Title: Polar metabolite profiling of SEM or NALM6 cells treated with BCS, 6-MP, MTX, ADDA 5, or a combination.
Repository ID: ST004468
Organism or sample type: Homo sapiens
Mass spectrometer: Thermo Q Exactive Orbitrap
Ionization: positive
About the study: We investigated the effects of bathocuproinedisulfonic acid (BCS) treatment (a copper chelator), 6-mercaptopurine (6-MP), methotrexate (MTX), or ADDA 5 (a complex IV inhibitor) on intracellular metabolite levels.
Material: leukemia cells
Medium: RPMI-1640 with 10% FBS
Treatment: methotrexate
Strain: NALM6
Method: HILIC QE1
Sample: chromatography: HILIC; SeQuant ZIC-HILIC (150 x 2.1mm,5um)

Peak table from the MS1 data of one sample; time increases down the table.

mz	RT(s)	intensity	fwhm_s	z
213.123	386	1.6e5	18	-
190.034	387	8.0e5	29	-
132.065	387	4.4e5	26	-
198.076	387	3.7e5	61	-
444.124	387	2.5e5	32	-
247.128	389	2.6e5	24	-
367.016	389	2.5e5	13	-
344.058	389	2.1e5	22	-
152.056	389	1.2e5	8	-
335.108	391	2.1e5	38	-
413.064	391	1.7e5	42	-
226.179	392	7.0e5	79	-
201.050	392	6.9e5	21	-
786.599	392	5.7e5	50	1
761.587	392	5.7e5	46	1
788.614	392	5.2e5	45	1
251.095	392	5.1e5	51	-
348.092	392	5.1e5	40	-
321.092	392	5.0e5	50	-
160.060	392	3.4e5	37	-
212.055	392	2.7e5	88	-
126.055	392	2.7e5	51	-
346.087	392	2.5e5	19	-
264.107	392	2.5e5	61	-
219.056	392	2.2e5	79	-
732.552	392	2.1e5	51	-
240.050	392	2.1e5	50	-
217.089	392	1.9e5	53	-
246.000	392	1.9e5	48	-
445.176	392	1.7e5	27	-
758.568	392	1.5e5	14	-
370.074	392	1.5e5	10	-
345.092	392	1.4e5	34	-
330.081	392	1.4e5	16	-
378.102	392	1.3e5	11	-
172.133	392	1.3e5	26	-
119.081	392	1.2e5	19	-
147.091	392	1.1e5	14	-
256.044	394	8.0e5	19	-
88.112	394	5.4e5	32	-
318.079	394	4.7e5	22	-
417.113	394	4.7e5	18	-
313.102	394	4.1e5	62	-
810.132	394	4.0e5	16	-
315.081	394	3.9e5	45	-
154.043	394	3.7e5	16	-
444.379	394	3.6e5	50	-
244.190	394	3.5e5	56	-
297.134	394	3.3e5	62	-
171.040	394	2.7e5	79	-
279.090	394	2.7e5	22	-
376.134	394	2.7e5	43	-
140.034	394	2.3e5	72	-
286.055	394	1.9e5	30	-
186.039	394	1.9e5	14	-
251.185	394	1.8e5	53	-
362.156	394	1.8e5	45	-
277.074	394	1.7e5	29	-
406.097	394	1.7e5	30	-
352.320	394	1.5e5	79	-
214.180	394	1.4e5	24	-
202.180	394	1.4e5	66	-
198.148	394	1.3e5	24	-
194.044	394	1.2e5	29	-
246.108	394	1.1e5	13	-
680.478	395	1.4e5	14	-
442.108	395	1.1e5	14	-
82.052	397	2.8e5	30	-
572.117	397	2.1e5	45	-
125.092	397	1.5e5	26	-
194.117	397	1.5e5	106	-
663.452	397	1.3e5	64	-
107.060	397	1.2e5	19	-
144.065	399	8.7e5	45	-
204.086	399	8.1e5	59	-
230.065	399	7.7e5	64	-
260.076	399	6.4e5	58	-
279.118	399	4.3e5	29	-
292.113	399	3.8e5	18	-
358.367	399	3.6e5	53	-
109.039	399	3.4e5	30	-
379.086	399	3.0e5	21	-
356.108	399	2.0e5	40	-
349.087	399	1.9e5	21	-
239.148	399	1.8e5	80	-
112.075	399	1.7e5	51	-
413.021	399	1.7e5	148	-
316.102	399	1.6e5	32	-
229.199	399	1.6e5	55	-
245.113	399	1.5e5	58	-
373.123	399	1.4e5	42	-
330.336	399	1.4e5	16	-
199.107	399	1.3e5	22	-
158.117	399	1.0e5	18	-
203.056	400	3.6e5	24	-
203.074	400	3.2e5	21	-
216.050	400	3.2e5	24	-
76.039	400	2.0e5	37	-
243.047	400	1.9e5	29	-
187.059	400	1.8e5	27	-
179.081	400	1.5e5	19	-
313.066	400	1.4e5	11	-
420.113	400	1.4e5	14	-
124.082	402	8.2e5	18	-
242.065	402	3.4e5	38	-
204.063	404	2.9e5	18	-
315.118	404	2.6e5	32	-
347.088	404	1.4e5	6	-
379.134	404	1.3e5	10	-
300.070	404	9.0e4	18	-
266.086	405	8.0e5	74	-
252.107	405	7.0e5	58	-
123.055	405	6.7e5	30	-
269.039	405	5.0e5	14	-
149.034	405	3.7e5	18	-
124.099	405	1.5e5	21	-
168.011	405	1.4e5	35	-
324.091	405	1.4e5	27	-
154.061	405	1.0e5	10	-
294.081	407	9.3e5	64	-
164.055	407	8.9e5	58	-
235.092	407	5.4e5	47	-
89.034	407	5.4e5	19	-
146.044	407	4.9e5	35	-
203.058	407	3.2e5	8	-
426.096	407	2.0e5	21	-
306.117	407	2.0e5	32	-
220.100	407	1.8e5	19	-
537.190	407	1.7e5	53	-
318.092	407	1.7e5	13	-
186.052	407	1.5e5	19	-
195.037	407	1.5e5	11	-
312.126	407	1.4e5	56	-
151.050	408	1.3e5	21	-
666.131	410	5.6e5	21	-
395.054	410	4.9e5	14	-
290.086	410	3.9e5	64	-
353.043	410	3.0e5	22	-
159.076	410	3.0e5	37	-
267.083	410	2.6e5	51	-
722.509	410	2.4e5	56	-
333.092	410	2.3e5	75	-
305.001	410	2.3e5	14	-
150.066	410	2.2e5	24	-
344.097	410	2.0e5	51	-
236.149	410	1.9e5	11	-
331.043	410	1.9e5	22	-
419.112	410	1.8e5	50	-
378.122	410	1.7e5	16	-
126.066	410	1.5e5	85	-
386.118	410	1.3e5	11	-
123.079	412	8.8e5	10	-
146.081	412	2.5e5	27	-
301.048	412	1.7e5	14	-
404.129	412	1.4e5	43	-
289.053	412	9.7e4	11	-
190.070	415	5.9e5	83	-
407.020	415	3.5e5	30	-
396.198	415	3.1e5	54	-
320.097	415	3.0e5	37	-
403.117	415	2.6e5	40	-
463.118	415	2.3e5	21	-
338.156	415	2.0e5	45	-
350.156	415	1.9e5	46	-
406.069	415	1.9e5	19	-
291.082	415	1.9e5	24	-
297.069	415	1.8e5	19	-
410.373	415	1.7e5	56	-
503.229	415	1.6e5	29	-
381.170	415	1.5e5	27	-
150.127	415	1.5e5	40	-
522.251	415	1.4e5	51	-
138.091	415	1.3e5	35	-
502.242	415	1.2e5	30	-
377.118	416	8.5e5	22	-
104.070	416	4.2e5	74	-
273.071	416	3.8e5	24	-
295.113	416	3.4e5	42	-
298.093	416	2.8e5	21	-
237.107	416	2.4e5	21	-
334.112	416	2.3e5	55	-
292.065	416	2.0e5	61	-
209.003	416	1.9e5	27	-
385.069	416	1.2e5	10	-
271.092	418	8.8e5	21	-
264.071	418	5.2e5	67	-
326.088	418	4.3e5	24	-
168.076	418	3.7e5	63	-
261.071	418	3.3e5	29	-
410.082	418	2.8e5	16	-
301.102	418	2.6e5	38	-
305.133	418	2.4e5	18	-
374.118	418	2.3e5	38	-
181.060	418	2.2e5	47	-
356.167	418	2.1e5	53	-
380.118	418	2.1e5	34	-
350.107	418	2.0e5	88	-
253.117	418	2.0e5	47	-
364.123	418	1.7e5	61	-
190.049	418	1.6e5	72	-
332.060	418	1.5e5	26	-
176.055	418	1.5e5	42	-
302.086	418	1.5e5	27	-
354.227	418	1.5e5	30	-
548.227	418	1.4e5	34	-
182.044	418	1.4e5	42	-
282.116	418	1.4e5	40	-
330.081	418	1.4e5	29	-
513.145	418	1.3e5	18	-
428.384	418	1.3e5	16	-
303.049	418	1.3e5	14	-
276.107	418	1.2e5	10	-
332.108	418	1.1e5	18	-
119.081	418	1.1e5	13	-
260.185	418	1.1e5	13	-
354.083	420	3.6e5	22	-
118.050	420	2.2e5	45	-
370.043	420	1.9e5	13	-
342.048	420	1.9e5	14	-
305.069	420	1.6e5	32	-
360.091	420	1.6e5	39	-
359.038	420	1.5e5	22	-
117.066	423	2.4e5	8	-
381.053	423	2.4e5	26	-
312.082	423	1.7e5	16	-
349.076	423	1.7e5	24	-
180.086	423	1.6e5	32	-
136.112	423	1.3e5	51	-
319.076	424	9.0e5	27	-
272.087	424	5.5e5	24	-
280.102	424	3.5e5	83	-
224.066	424	3.3e5	18	-
262.102	424	2.4e5	13	-
418.145	424	1.8e5	67	-
228.061	424	1.7e5	34	-
381.038	424	1.6e5	27	-
223.092	424	1.5e5	37	-
294.069	424	1.4e5	14	-
345.103	424	1.2e5	16	-
248.123	424	1.1e5	11	-
172.133	424	9.3e4	13	-
319.124	426	3.9e5	22	-
186.039	426	8.6e4	14	-
147.055	428	8.5e4	11	-
124.123	429	4.1e5	34	-
320.080	429	1.2e5	16	-
200.183	429	1.2e5	11	-
278.026	429	1.1e5	14	-
243.061	431	1.2e5	13	-
234.076	431	1.0e5	19	-
174.087	431	1.0e5	16	-
401.213	432	1.6e5	27	-
214.032	434	2.8e5	26	-
337.030	434	1.8e5	74	-
304.113	434	1.8e5	74	-
234.148	434	1.2e5	22	-
291.051	434	1.1e5	10	-
263.087	436	5.6e5	26	-
342.082	436	1.4e5	14	-
277.074	436	9.1e4	14	-
124.093	437	5.8e5	15	-
265.102	437	3.8e5	40	-
149.082	437	2.8e5	59	-
338.071	437	2.5e5	23	-
370.077	437	1.8e5	13	-
391.134	437	1.5e5	32	-
129.018	437	1.2e5	18	-
290.097	437	8.9e4	16	-
153.077	439	8.3e5	26	-
81.045	439	8.0e5	13	-
111.066	439	7.1e5	10	-
123.079	439	6.0e5	8	-
179.092	439	4.9e5	77	-
138.066	439	4.7e5	18	-
112.050	439	4.5e5	34	-
178.108	439	3.2e5	21	-
156.076	439	2.1e5	31	-
228.049	439	1.5e5	23	-
290.240	439	1.5e5	29	-
107.060	439	1.2e5	11	-
135.101	439	1.1e5	16	-
298.053	439	1.1e5	21	-
276.195	439	1.1e5	26	-
72.044	439	8.6e4	10	-
72.068	440	4.2e5	34	-
112.087	440	1.4e5	21	-
344.108	440	1.2e5	11	-
194.084	440	9.1e4	13	-
366.132	442	5.2e5	10	-
183.076	442	4.5e5	27	-
254.107	442	3.2e5	69	-
158.044	442	2.8e5	71	-
506.256	442	2.7e5	10	-
221.113	442	2.7e5	21	-
239.139	442	2.4e5	24	-
375.198	442	2.1e5	18	-
227.102	442	2.0e5	53	-
352.087	442	1.7e5	21	-
332.146	442	1.6e5	13	-
188.091	442	1.2e5	29	-
206.102	444	8.8e5	24	-
220.081	444	8.7e5	90	-
150.076	444	8.2e5	29	-
171.112	444	8.1e5	77	-
111.091	444	8.0e5	8	-
208.081	444	7.0e5	50	-
338.097	444	5.6e5	18	1
392.118	444	5.6e5	27	-
232.042	444	4.2e5	32	-
310.111	444	3.9e5	16	-
274.091	444	3.7e5	24	-
349.123	444	3.1e5	18	-
456.070	444	2.6e5	13	-
334.074	444	1.8e5	24	-
205.081	444	1.8e5	64	-
378.102	444	1.6e5	63	-
320.060	444	1.2e5	21	-
190.107	444	1.1e5	15	-
189.984	444	1.1e5	21	-
170.081	444	1.0e5	26	-
228.232	444	9.8e4	31	-
411.120	445	7.9e5	10	-
208.045	445	7.0e5	15	-
195.061	445	5.2e5	8	-
188.055	445	4.1e5	34	-
332.095	445	3.2e5	10	-
206.066	445	3.0e5	23	-
160.024	445	2.8e5	15	-
291.068	445	2.4e5	11	-
168.068	445	2.4e5	32	-
340.076	445	2.2e5	13	-
274.055	445	2.0e5	15	-
225.071	445	1.9e5	23	-
240.107	445	1.9e5	32	-
365.118	445	1.8e5	19	-
326.071	445	1.7e5	18	-
260.087	445	1.7e5	11	-
72.081	445	1.2e5	10	-
132.060	448	3.3e5	19	-
258.083	448	3.2e5	18	-
342.102	448	1.2e5	8	-
264.078	448	1.1e5	19	-
147.028	450	6.5e5	27	-
190.034	450	5.3e5	16	-
179.040	450	4.8e5	16	-
78.067	450	3.4e5	19	-
405.113	450	3.0e5	31	-
258.087	450	2.9e5	21	-
255.058	450	2.4e5	13	-
124.072	450	1.8e5	24	-
312.091	450	1.5e5	39	-
499.215	450	1.4e5	15	-
102.091	450	1.2e5	47	-
307.065	450	9.4e4	6	-
174.039	452	9.2e5	19	-
124.999	452	9.0e5	18	-
132.071	452	8.4e5	13	-
259.107	452	8.2e5	18	-
197.055	452	6.7e5	11	-
305.097	452	5.2e5	27	-
402.114	452	4.4e5	8	-
501.053	452	3.9e5	19	-
204.050	452	3.1e5	18	-
287.043	452	3.0e5	15	-
261.060	452	2.9e5	19	-
170.044	452	2.7e5	18	-
149.034	452	2.7e5	16	-
398.073	452	2.6e5	19	-
210.060	452	2.4e5	24	-
707.074	452	2.3e5	19	-
86.096	452	2.1e5	24	-
300.069	452	2.0e5	18	-
133.082	452	1.8e5	10	-
103.058	452	1.7e5	34	-
226.083	452	1.7e5	11	-
143.056	452	1.7e5	19	-
347.058	452	1.2e5	19	-
296.097	453	8.6e5	15	-
336.052	453	5.6e5	18	-
132.072	453	5.5e5	23	-
444.056	453	5.1e5	21	-
177.043	453	5.0e5	19	-
719.056	453	4.5e5	21	-
342.043	453	4.3e5	19	-
181.049	453	1.9e5	16	-
243.049	453	1.0e5	11	-
199.060	455	5.2e5	11	-
285.046	455	4.8e5	19	-
107.065	455	4.8e5	19	-
372.093	455	4.3e5	10	-
384.093	455	2.7e5	8	-
257.997	455	2.6e5	11	-
121.039	455	2.2e5	23	-
197.044	455	1.9e5	21	-
445.977	455	1.8e5	98	-
335.037	455	1.7e5	14	-
181.037	455	1.6e5	15	-
314.107	457	4.4e5	13	-
143.045	457	4.1e5	19	-
258.132	457	2.4e5	21	-
